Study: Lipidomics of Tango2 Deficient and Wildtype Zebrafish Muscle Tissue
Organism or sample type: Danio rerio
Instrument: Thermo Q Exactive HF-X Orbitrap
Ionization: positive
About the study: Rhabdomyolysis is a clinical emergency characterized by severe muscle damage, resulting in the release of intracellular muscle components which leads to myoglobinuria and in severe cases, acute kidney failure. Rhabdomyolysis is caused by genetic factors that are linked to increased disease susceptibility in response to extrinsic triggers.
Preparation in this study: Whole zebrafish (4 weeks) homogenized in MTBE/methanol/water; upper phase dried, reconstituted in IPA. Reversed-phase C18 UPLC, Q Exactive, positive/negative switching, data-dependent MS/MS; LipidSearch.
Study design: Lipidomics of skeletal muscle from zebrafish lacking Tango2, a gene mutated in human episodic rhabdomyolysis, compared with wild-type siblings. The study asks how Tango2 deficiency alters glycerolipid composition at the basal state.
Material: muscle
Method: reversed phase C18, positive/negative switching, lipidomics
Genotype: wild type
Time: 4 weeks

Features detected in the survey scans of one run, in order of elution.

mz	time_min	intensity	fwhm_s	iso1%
1435.0913	10.50	1.0e7	5	-
1514.1130	10.50	9.9e6	7	87
1461.1041	10.50	9.1e6	6	98
1422.1263	10.50	9.0e6	5	-
569.5412	10.50	8.7e6	6	-
378.2771	10.50	7.2e6	6	-
364.2613	10.50	6.5e6	6	-
640.5383	10.50	6.5e6	9	-
387.2896	10.50	6.3e6	6	-
866.6283	10.50	5.9e6	12	81
780.6342	10.50	4.8e6	14	-
1537.0987	10.50	4.0e6	14	-
1278.3551	10.50	3.5e6	32	-
280.3000	10.50	3.4e6	6	-
266.2843	10.50	3.4e6	5	-
1277.3594	10.50	2.8e6	12	-
754.5383	10.52	5.4e7	7	51
719.6071	10.52	4.3e7	6	38
1506.1551	10.52	3.9e7	11	93
613.5194	10.52	3.6e7	7	50
1480.1389	10.52	2.0e7	11	75
780.5912	10.52	1.6e7	6	-
563.5035	10.52	1.5e7	7	34
583.5094	10.52	1.4e7	7	39
922.6528	10.52	1.4e7	6	60
704.5241	10.52	1.1e7	7	56
1476.1027	10.52	1.0e7	6	99
361.2737	10.52	9.3e6	7	-
832.6248	10.52	9.1e6	9	-
1502.1170	10.52	8.7e6	9	100
1525.0955	10.52	6.5e6	10	-
1465.1081	10.52	5.0e6	9	-
368.4252	10.52	4.8e6	19	-
362.3265	10.52	3.5e6	17	-
1424.3955	10.52	2.9e6	16	-
730.5394	10.54	4.4e7	7	49
589.5196	10.54	4.0e7	7	44
756.5534	10.54	3.2e7	11	42
1478.1590	10.54	1.1e7	7	89
242.2842	10.54	9.0e6	20	-
591.5339	10.54	7.7e6	7	-
552.5348	10.54	6.7e6	5	-
981.2801	10.54	5.1e6	32	90
1425.3965	10.54	4.7e6	36	-
1132.3179	10.54	3.2e6	11	-
963.9087	10.54	3.1e6	5	-
824.6118	10.56	4.2e7	12	45
680.4804	10.56	4.1e7	6	53
327.0781	10.56	3.8e7	6	18
836.5462	10.56	3.1e7	6	66
721.5078	10.56	2.9e7	5	-
383.1398	10.56	2.4e7	6	31
685.4365	10.56	1.6e7	5	-
723.5092	10.56	1.5e7	5	-
722.5269	10.56	1.3e7	5	-
701.4101	10.56	1.1e7	5	-
766.5788	10.56	1.0e7	5	-
251.0469	10.56	9.4e6	5	-
1600.1965	10.56	8.6e6	5	-
667.6138	10.56	6.9e6	6	-
1662.2090	10.56	6.8e6	10	97
668.6190	10.56	6.6e6	7	-
1626.2001	10.56	4.9e6	5	-
701.6198	10.56	4.7e6	23	-
1690.2351	10.56	4.7e6	5	-
384.3261	10.56	3.6e6	16	-
1350.3738	10.56	3.1e6	11	-
750.6013	10.58	5.3e7	6	50
846.6380	10.58	4.0e7	5	60
1504.1745	10.58	1.7e7	7	79
763.6329	10.58	1.1e7	5	-
657.5459	10.58	1.0e7	5	-
1682.2332	10.58	7.9e6	5	-
414.8095	10.58	7.7e6	5	-
631.5302	10.58	7.3e6	5	-
547.4725	10.58	3.2e6	9	-
776.6170	10.60	4.2e7	6	48
782.6069	10.60	3.1e7	8	50
677.5506	10.60	3.0e7	8	49
1532.1669	10.60	3.0e7	11	103
1562.1781	10.60	2.7e7	6	91
1558.1817	10.60	2.1e7	11	102
798.5640	10.60	2.0e7	5	44
755.6057	10.60	1.2e7	12	-
1640.2227	10.60	1.0e7	5	-
706.5743	10.60	9.7e6	6	-
658.5438	10.60	8.0e6	10	-
809.6264	10.60	7.9e6	9	-
641.5146	10.60	6.8e6	8	-
623.5381	10.60	6.2e6	11	-
753.5592	10.60	3.9e6	9	-
778.5727	10.60	3.7e6	9	-
814.5363	10.62	1.8e7	8	64
1610.1139	10.62	1.3e7	5	102
354.2795	10.62	6.9e6	6	-
732.5910	10.62	6.0e6	5	-
1574.1079	10.62	5.7e6	8	-
740.5788	10.62	4.6e6	6	-
497.3427	10.64	4.7e6	9	-
310.3105	10.64	4.4e6	5	-
478.3298	10.64	4.2e6	11	-
1578.1502	10.66	4.2e7	8	82
1622.2111	10.66	1.2e7	31	91
1603.1544	10.66	8.3e6	8	-
880.6448	10.66	6.2e6	5	-
1596.1974	10.69	4.9e7	10	92
1545.1683	10.69	4.6e7	10	-
218.8459	10.69	1.8e7	16	-
1490.1227	10.69	5.6e6	6	-
522.3555	10.71	4.6e6	11	-
496.3401	10.73	9.9e6	13	-
226.1202	10.73	5.4e6	14	-
1510.1217	10.75	2.7e7	5	93
1581.1985	10.75	9.8e6	11	-
1504.1734	10.75	8.9e6	6	-
504.3449	10.75	4.3e6	10	-
744.5909	10.77	2.7e7	8	47
738.5448	10.77	2.6e7	6	39
764.5590	10.77	2.4e7	6	-
1491.1897	10.77	2.1e7	5	135
1531.1895	10.77	1.5e7	5	-
798.5380	10.77	1.4e7	8	47
337.2738	10.77	1.2e7	11	-
538.5195	10.77	1.1e7	5	-
1536.1325	10.77	1.0e7	6	105
502.4989	10.77	1.0e7	6	51
766.5938	10.77	9.4e6	13	55
821.5876	10.77	7.8e6	8	-
359.2579	10.77	4.7e6	10	-
550.6291	10.79	5.6e7	6	37
772.5849	10.79	4.8e7	17	52
706.5745	10.79	3.6e7	6	51
782.6075	10.79	3.1e7	6	-
780.5538	10.79	2.7e7	9	50
639.5352	10.79	1.0e7	8	-
1517.2102	10.79	9.1e6	5	-
726.5871	10.79	7.0e6	5	-
874.6315	10.79	6.6e6	5	66
1592.1622	10.79	5.8e6	8	-
758.5699	10.81	5.3e7	39	-
732.5905	10.81	4.1e7	8	63
758.6072	10.81	3.4e7	8	50
747.5718	10.81	1.9e7	21	-
613.4802	10.81	1.3e7	5	-
1620.1963	10.81	9.4e6	9	-
607.3910	10.81	9.2e6	19	45
1624.2275	10.81	8.6e6	17	-
333.2787	10.81	5.0e6	5	-
793.5945	10.81	4.2e6	14	-
1628.2177	10.81	2.5e6	5	-
313.2737	10.83	5.5e7	12	18
842.6284	10.83	4.9e7	8	50
639.4967	10.83	2.3e7	6	-
824.5571	10.83	2.1e7	6	52
261.2215	10.83	2.1e7	6	13
1634.2147	10.83	1.3e7	6	88
783.6427	10.83	1.2e7	9	42
655.4693	10.83	8.1e6	5	-
700.5286	10.83	5.2e6	23	-
243.2105	10.83	4.1e6	6	-
856.6329	10.83	4.0e6	23	-
839.5631	10.83	3.8e6	10	-
964.6792	10.85	5.1e7	6	70
663.4544	10.85	4.5e7	26	44
846.6381	10.85	3.5e7	6	58
756.5531	10.85	2.2e7	11	-
1580.1572	10.85	2.0e7	5	-
806.6081	10.85	9.7e6	14	43
1478.1165	10.85	9.1e6	10	78
1558.1812	10.85	9.1e6	11	-
615.5355	10.85	5.6e6	12	-
756.5906	10.85	4.1e6	10	-
551.3288	10.85	3.7e6	33	-
1555.1539	10.88	4.4e7	6	58
1530.1470	10.88	3.0e7	6	84
1504.1334	10.88	2.9e7	6	79
1606.2187	10.88	2.5e7	6	135
1562.1135	10.88	2.0e7	8	93
1528.1319	10.88	2.0e7	8	73
551.5039	10.88	1.3e7	6	46
218.8479	10.88	1.2e7	20	-
1625.2271	10.88	6.1e6	17	-
1649.2311	10.88	5.7e6	11	62
561.4875	10.88	5.2e6	16	-
330.2790	10.88	4.7e6	6	-
1502.1174	10.88	4.6e6	6	-
1536.1002	10.90	5.6e7	5	98
1516.1318	10.90	3.2e7	6	77
1436.0711	10.90	2.5e7	6	78
726.5430	10.90	1.6e7	8	35
790.5379	10.90	1.3e7	8	51
1582.1978	10.90	1.3e7	11	-
1466.1190	10.90	1.2e7	6	104
692.5216	10.90	1.2e7	6	45
1482.1563	10.90	9.9e6	10	95
341.3050	10.90	8.0e6	8	35
740.5194	10.90	7.2e6	10	-
816.6362	10.90	6.7e6	12	-
310.3105	10.90	3.0e6	20	-
1796.4858	10.90	2.4e6	19	-
1206.3363	10.90	2.3e6	10	-
1496.1685	10.92	5.1e7	6	82
1462.0865	10.92	4.8e7	6	95
1518.1481	10.92	4.8e7	6	-
1542.1502	10.92	4.4e7	7	100
1492.1337	10.92	3.9e7	7	95
1568.2006	10.92	3.1e7	5	-
1570.2141	10.92	1.9e7	5	80
1580.1857	10.92	1.3e7	10	-
308.2947	10.92	1.1e7	7	21
623.5033	10.92	6.3e6	9	-
510.3560	10.92	4.3e6	7	-
629.5141	10.92	3.3e6	14	-
1573.4334	10.92	2.6e6	36	-
791.5752	10.92	2.3e6	6	-
1594.2174	10.94	5.5e7	6	103
658.5408	10.94	4.2e7	7	46
808.6229	10.94	3.4e7	14	-
641.5150	10.94	3.1e7	7	60
766.5378	10.94	1.3e7	20	51
1584.1960	10.94	1.1e7	9	117
1636.2301	10.94	9.0e6	6	106
649.5182	10.94	5.5e6	9	-
1632.2251	10.94	3.2e6	9	134
1657.2273	10.94	2.9e6	9	-
1610.2135	10.96	3.7e7	6	104
1586.2127	10.96	3.2e7	13	96
803.6349	10.96	3.0e7	7	41
684.5570	10.96	2.9e7	9	52
667.5306	10.96	2.3e7	9	53
1764.2914	10.96	2.1e7	5	110
848.6552	10.96	1.3e7	7	56
757.6211	10.96	1.1e7	9	-
780.6107	10.96	1.1e7	7	43
311.2372	10.96	7.8e6	7	-
1577.2199	10.96	5.3e6	20	-
663.4960	10.96	5.2e6	5	-
1350.3740	10.96	3.1e6	26	-
751.5549	10.96	2.3e6	6	-
558.5249	10.98	4.9e7	6	43
795.6396	10.98	2.4e7	6	-
537.5354	10.98	2.0e7	13	39
802.5778	10.98	1.4e7	7	-
282.2792	10.98	1.2e7	19	25
1545.1077	10.98	1.0e7	5	-
1495.0914	10.98	9.0e6	7	-
576.5360	10.98	7.1e6	6	-
956.6718	10.98	6.5e6	6	68
1751.2770	10.98	6.1e6	5	-
1738.2756	10.98	5.0e6	6	101
710.5933	10.98	4.6e6	5	-
880.6450	10.98	4.4e6	6	-
293.2262	10.98	3.4e6	6	-
274.2530	10.98	3.0e6	5	-
385.2739	11.00	4.7e7	9	27
798.5417	11.00	3.0e7	8	53
534.5247	11.00	2.3e7	6	38
294.3157	11.00	1.9e7	8	23
644.5327	11.00	7.8e6	7	-
361.2740	11.00	6.4e6	9	-
278.2844	11.00	5.5e6	10	-
354.2790	11.00	5.1e6	6	-
284.2949	11.00	5.1e6	5	-
250.2530	11.00	5.1e6	6	-
631.5582	11.00	3.7e6	6	-
281.2952	11.00	3.4e6	13	-
1724.4662	11.00	3.0e6	15	-
983.2745	11.00	2.3e6	13	-
769.6233	11.02	5.0e7	6	-
1551.1565	11.02	4.1e7	9	-
392.2926	11.02	3.5e7	8	22
665.5514	11.02	2.9e7	8	57
794.6072	11.02	2.6e7	8	43
540.5357	11.02	1.6e7	6	47
1526.1433	11.02	1.3e7	6	58
522.5252	11.02	1.1e7	8	51
1583.1201	11.02	1.1e7	5	-
508.2826	11.02	8.9e6	6	-
1568.1056	11.02	7.2e6	5	91
740.6029	11.02	6.2e6	8	-
790.6345	11.02	6.2e6	6	59
1578.1463	11.02	6.1e6	6	-
821.6580	11.04	4.0e7	5	-
797.6578	11.04	1.5e7	5	-
765.5632	11.04	1.2e7	14	-
688.5279	11.04	5.9e6	13	-
306.2791	11.04	4.3e6	5	-
828.5529	11.04	3.1e6	16	-
718.5747	11.06	5.1e7	8	39
1519.1658	11.06	4.4e7	5	-
733.6227	11.06	4.4e7	6	43
752.5597	11.06	4.2e7	8	-
1575.2162	11.06	2.2e7	9	-
587.5038	11.06	1.7e7	9	39
868.6447	11.06	1.6e7	9	41
622.5418	11.06	1.6e7	8	53
835.6716	11.06	1.0e7	6	-
1504.1605	11.06	9.0e6	5	-
1283.8203	11.06	8.6e6	8	76
809.6244	11.06	7.8e6	5	-
1541.1301	11.06	6.2e6	16	-
1478.1349	11.06	5.8e6	8	-
715.5447	11.06	3.8e6	14	-
495.2662	11.06	3.3e6	31	-
605.5143	11.08	1.4e7	9	51
812.5524	11.08	1.4e7	5	-
737.5112	11.08	5.9e6	13	-
804.5924	11.08	5.7e6	14	47
1476.1068	11.08	4.2e6	9	110
788.5432	11.08	3.2e6	8	-
820.5854	11.11	3.9e7	9	50
1520.2029	11.11	3.6e7	9	97
1552.1690	11.11	2.1e7	4	83
829.6796	11.11	1.8e7	6	46
679.5666	11.11	1.6e7	9	59
784.6235	11.11	8.8e6	14	55
777.6487	11.11	7.8e6	5	-
771.6084	11.11	7.3e6	10	-
1662.2456	11.11	5.2e6	8	80
565.5201	11.11	4.8e6	9	-
1513.1361	11.11	4.5e6	15	-
1276.3543	11.11	3.3e6	29	-
733.5585	11.13	3.8e7	16	-
1495.1932	11.13	1.8e7	8	-
1556.1493	11.13	1.5e7	10	80
838.5601	11.13	9.5e6	39	-
1569.1630	11.13	7.3e6	9	-
1511.1174	11.13	7.3e6	11	-
1539.1381	11.13	7.1e6	16	-
593.5419	11.13	6.3e6	15	-
706.5389	11.13	5.5e6	11	-
754.5379	11.13	5.4e6	16	-
1506.1856	11.15	2.7e7	8	92
1572.1308	11.15	2.1e7	8	100
1480.1695	11.15	1.6e7	8	85
1532.2066	11.15	1.1e7	6	90
1526.1100	11.15	8.8e6	5	94
742.5729	11.15	8.7e6	7	40
828.6422	11.15	5.7e6	18	-
1529.1325	11.15	4.8e6	13	-
1583.2118	11.15	4.4e6	6	-
1635.2445	11.15	3.9e6	5	-
1571.1265	11.15	3.6e6	13	-
1575.4277	11.15	3.5e6	25	-
756.5900	11.15	3.5e6	6	-
1721.4715	11.15	2.6e6	23	-
768.5895	11.17	3.3e7	7	43
1492.2110	11.17	3.1e7	5	98
1588.1297	11.17	2.4e7	5	98
816.5539	11.17	1.8e7	6	51
810.6406	11.17	1.6e7	15	-
1466.1926	11.17	1.6e7	6	87
1540.1593	11.17	1.5e7	6	89
1546.2200	11.17	1.4e7	6	86
1608.2366	11.17	8.0e6	5	100
333.2791	11.17	7.9e6	7	-
341.3055	11.17	7.8e6	9	-
1516.1716	11.17	7.3e6	5	94
1514.1405	11.17	6.0e6	13	-
1594.1729	11.17	5.8e6	7	-
978.6964	11.17	5.7e6	6	-
696.6509	11.17	5.5e6	7	-
1544.1615	11.17	5.1e6	6	70
1579.1512	11.17	4.8e6	15	-
1587.1172	11.17	4.2e6	5	-
1622.2131	11.17	3.7e6	6	-
808.6662	11.17	3.5e6	6	-
1503.1204	11.17	2.9e6	14	-
407.3159	11.19	2.1e7	7	34
861.6850	11.19	2.0e7	7	-
1564.1316	11.19	1.9e7	6	86
914.6648	11.19	1.8e7	7	63
672.5575	11.19	1.4e7	14	48
1016.7116	11.19	1.1e7	7	57
487.2826	11.19	8.6e6	7	-
551.5041	11.19	8.4e6	6	-
752.6145	11.19	7.7e6	5	-
884.6157	11.19	7.1e6	6	-
287.2369	11.19	5.2e6	6	-
709.5147	11.19	4.6e6	8	-
839.5653	11.19	4.1e6	46	-
613.5203	11.19	3.5e6	16	-
351.2895	11.19	3.2e6	6	-
660.5571	11.21	3.9e7	8	45
643.5302	11.21	3.6e7	8	51
617.5143	11.21	2.3e7	8	45
634.5414	11.21	2.2e7	9	-
359.2583	11.21	2.1e7	8	26
822.5978	11.21	1.7e7	11	41
327.2894	11.21	1.7e7	11	23
599.5033	11.21	1.7e7	9	35
812.5797	11.21	1.5e7	6	56
639.4971	11.21	1.4e7	9	50
625.5198	11.21	1.2e7	9	41
628.5871	11.21	1.0e7	8	-
846.6386	11.21	8.2e6	8	-
681.4844	11.21	7.0e6	6	-
669.5449	11.21	6.8e6	9	-
610.5772	11.21	6.2e6	8	-
429.3731	11.21	5.2e6	5	-
